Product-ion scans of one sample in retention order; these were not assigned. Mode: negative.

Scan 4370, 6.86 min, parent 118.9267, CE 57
85.0819 2
99.9258 14
101.9240 18
101.9304 3
118.9243 100

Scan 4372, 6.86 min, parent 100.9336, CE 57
99.9055 2
99.9258 100
100.9259 4
100.9334 20

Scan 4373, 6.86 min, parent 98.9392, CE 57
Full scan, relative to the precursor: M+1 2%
78.9658 47
98.9393 100

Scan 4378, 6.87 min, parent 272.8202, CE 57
99.9257 36
104.9086 5
116.9284 100

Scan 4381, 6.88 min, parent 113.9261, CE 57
54.5647 11
65.1289 10
97.9314 82
113.9260 100

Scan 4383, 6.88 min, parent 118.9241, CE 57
99.9257 10
101.9238 13
101.9301 3
118.9242 100

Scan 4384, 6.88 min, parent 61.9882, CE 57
61.9882 100

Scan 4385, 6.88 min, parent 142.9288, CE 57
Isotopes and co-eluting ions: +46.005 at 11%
54.2339 18
58.0321 17
65.1349 21
82.9819 17
108.7777 21
113.9260 100

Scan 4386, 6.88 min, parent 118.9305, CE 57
87.8762 14
99.9257 77
101.9238 100
101.9305 23

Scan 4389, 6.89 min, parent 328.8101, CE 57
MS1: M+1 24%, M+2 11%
83.9904 8
99.9258 11
115.9205 100
144.9233 34
162.1265 8
216.1365 8

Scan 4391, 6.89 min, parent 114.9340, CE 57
91.5531 5
97.9313 65
99.9258 59
114.9340 100

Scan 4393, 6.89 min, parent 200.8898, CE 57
99.9257 69
116.9284 100

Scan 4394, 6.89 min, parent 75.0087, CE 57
52.6941 11
53.6471 8
66.0866 12
75.0088 100

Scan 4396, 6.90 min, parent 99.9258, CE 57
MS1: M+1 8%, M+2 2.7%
99.9258 100
99.9461 1

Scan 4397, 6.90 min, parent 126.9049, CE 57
54.4855 2
54.8404 2
60.1220 2
67.6331 2
68.6766 2
88.6988 2
102.3547 2
117.3411 2
126.9048 100

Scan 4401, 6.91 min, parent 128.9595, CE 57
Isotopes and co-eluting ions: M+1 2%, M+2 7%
78.9503 62
84.0485 67
99.9255 100
119.9881 60

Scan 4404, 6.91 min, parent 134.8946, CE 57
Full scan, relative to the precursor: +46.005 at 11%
63.0000 1
86.9692 1
99.9257 23
134.8946 100

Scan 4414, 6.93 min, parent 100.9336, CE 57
83.9316 3
100.9335 100

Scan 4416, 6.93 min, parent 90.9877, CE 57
90.9334 100

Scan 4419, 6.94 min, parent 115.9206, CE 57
99.9258 82
115.9206 100

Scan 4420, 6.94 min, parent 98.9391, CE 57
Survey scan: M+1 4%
56.9734 42
78.9657 100
98.9393 67

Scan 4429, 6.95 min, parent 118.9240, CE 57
99.9258 14
101.9240 18
101.9304 2
102.9289 1
118.9243 100

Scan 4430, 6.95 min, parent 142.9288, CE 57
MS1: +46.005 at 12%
67.0420 16
75.0001 14
82.5594 16
113.9260 100
118.4323 16
120.5151 15
130.4005 13

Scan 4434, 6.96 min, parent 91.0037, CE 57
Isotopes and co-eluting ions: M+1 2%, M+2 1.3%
52.8313 100

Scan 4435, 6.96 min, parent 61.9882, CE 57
61.9882 100

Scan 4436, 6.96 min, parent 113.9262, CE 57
97.9312 83
113.9263 100

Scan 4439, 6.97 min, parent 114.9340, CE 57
53.9153 3
97.9313 65
99.9258 33
114.9340 100

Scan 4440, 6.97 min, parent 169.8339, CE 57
132.8677 29
134.8654 100
169.8341 17

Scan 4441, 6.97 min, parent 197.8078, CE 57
160.8420 38
162.8391 100
177.9031 5
197.8080 71

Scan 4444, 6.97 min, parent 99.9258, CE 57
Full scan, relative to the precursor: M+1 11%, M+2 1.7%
95.8595 1
99.9258 100

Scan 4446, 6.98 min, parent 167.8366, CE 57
132.8678 100
167.8362 15

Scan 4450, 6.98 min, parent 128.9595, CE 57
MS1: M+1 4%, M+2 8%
89.9747 36
99.9258 100

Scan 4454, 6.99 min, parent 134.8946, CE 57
99.9258 18
134.8946 100

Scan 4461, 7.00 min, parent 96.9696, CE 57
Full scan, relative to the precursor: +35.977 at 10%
78.9590 100
96.9696 13

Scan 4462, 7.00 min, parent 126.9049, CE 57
52.0445 2
63.7448 2
64.6188 2
73.7896 2
86.2714 2
126.9049 100

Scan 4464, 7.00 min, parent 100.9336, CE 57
99.9258 100
100.9260 4
100.9335 17

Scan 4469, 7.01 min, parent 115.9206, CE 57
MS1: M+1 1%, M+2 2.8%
99.9258 67
115.9206 100

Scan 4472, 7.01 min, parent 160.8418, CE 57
77.0152 4
99.9260 23
116.9285 100
125.9000 5
142.9244 17
160.8421 66

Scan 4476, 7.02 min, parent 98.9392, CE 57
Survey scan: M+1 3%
78.9656 100
84.9086 29
98.9388 47

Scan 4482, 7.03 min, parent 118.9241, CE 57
99.9256 14
101.9239 15
101.9303 4
118.9244 100

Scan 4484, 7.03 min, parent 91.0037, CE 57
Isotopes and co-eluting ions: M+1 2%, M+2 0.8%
53.1622 100

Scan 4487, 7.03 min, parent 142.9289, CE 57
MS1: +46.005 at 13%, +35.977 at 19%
75.2984 19
81.5958 21
105.4203 24
113.9265 100
118.0052 22
131.2361 19

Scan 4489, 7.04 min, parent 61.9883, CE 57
61.9883 100

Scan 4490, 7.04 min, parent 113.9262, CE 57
63.6107 9
97.9313 80
113.9261 100

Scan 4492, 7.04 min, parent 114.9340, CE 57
60.9576 4
97.9313 70
99.9258 47
114.9340 100

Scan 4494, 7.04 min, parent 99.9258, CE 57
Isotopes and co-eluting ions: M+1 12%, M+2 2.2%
97.9310 1
99.9258 100

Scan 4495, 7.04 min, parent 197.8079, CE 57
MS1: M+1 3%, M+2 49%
99.9255 5
160.8423 33
162.8392 100
177.9029 12
197.8079 64

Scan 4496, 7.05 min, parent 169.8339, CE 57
132.8678 32
134.8654 100
169.8342 23

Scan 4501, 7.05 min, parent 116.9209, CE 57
99.9258 100
100.9258 5

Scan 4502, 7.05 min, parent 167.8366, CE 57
132.8678 100
167.8363 16

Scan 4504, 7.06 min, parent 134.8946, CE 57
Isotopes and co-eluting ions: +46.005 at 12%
99.9258 19
134.8947 100

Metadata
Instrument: Thermo Q Exactive HF hybrid Orbitrap
Run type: blank
Study: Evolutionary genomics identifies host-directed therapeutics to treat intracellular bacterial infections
